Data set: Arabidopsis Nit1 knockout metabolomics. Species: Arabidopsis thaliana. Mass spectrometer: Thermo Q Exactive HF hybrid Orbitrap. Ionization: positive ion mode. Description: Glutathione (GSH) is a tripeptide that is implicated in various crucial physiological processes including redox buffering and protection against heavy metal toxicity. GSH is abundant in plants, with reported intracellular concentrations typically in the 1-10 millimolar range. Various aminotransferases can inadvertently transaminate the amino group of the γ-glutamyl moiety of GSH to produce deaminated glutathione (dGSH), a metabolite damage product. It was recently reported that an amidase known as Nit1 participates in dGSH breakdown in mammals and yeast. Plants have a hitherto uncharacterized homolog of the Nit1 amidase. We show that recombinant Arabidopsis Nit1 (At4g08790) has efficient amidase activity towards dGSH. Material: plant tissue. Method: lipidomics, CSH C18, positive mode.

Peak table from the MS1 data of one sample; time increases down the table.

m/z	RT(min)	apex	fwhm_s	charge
872.025	7.28	6.8e5	7	-
850.598	7.29	2.2e6	3	1
784.548	7.29	1.4e6	5	-
856.550	7.29	1.1e6	6	-
998.743	7.29	1.1e6	2	-
870.564	7.29	1.1e6	5	-
209.081	7.29	9.3e5	4	-
978.752	7.29	7.5e5	3	-
828.691	7.30	1.9e6	3	1
910.530	7.30	5.1e5	3	-
549.488	7.30	4.8e5	3	-
868.645	7.31	1.1e6	3	1
620.577	7.32	4.2e6	3	1
882.644	7.32	3.6e6	3	1
425.802	7.32	2.1e6	4	2
816.724	7.32	2.1e6	3	1
800.728	7.32	2.0e6	5	1
765.691	7.32	1.5e6	4	-
704.617	7.32	1.0e6	4	1
697.630	7.32	8.7e5	3	-
821.682	7.32	6.7e5	3	1
732.666	7.32	5.5e5	3	-
598.519	7.32	5.2e5	3	-
424.794	7.32	4.9e5	10	2
381.316	7.32	4.9e5	3	-
720.630	7.32	6.2e5	3	-
304.208	7.32	5.7e5	2	-
805.684	7.34	2.7e6	4	1
608.541	7.35	1.5e6	5	1
898.735	7.35	1.5e6	6	1
798.640	7.35	9.2e5	5	1
920.717	7.35	8.4e5	3	1
229.122	7.35	8.3e5	4	-
721.597	7.35	8.2e5	4	1
475.431	7.35	6.8e5	6	1
764.635	7.35	5.3e5	4	-
159.031	7.37	8.4e5	8	-
508.546	7.38	5.1e6	3	1
814.633	7.38	1.5e6	5	1
901.548	7.38	1.0e6	5	1
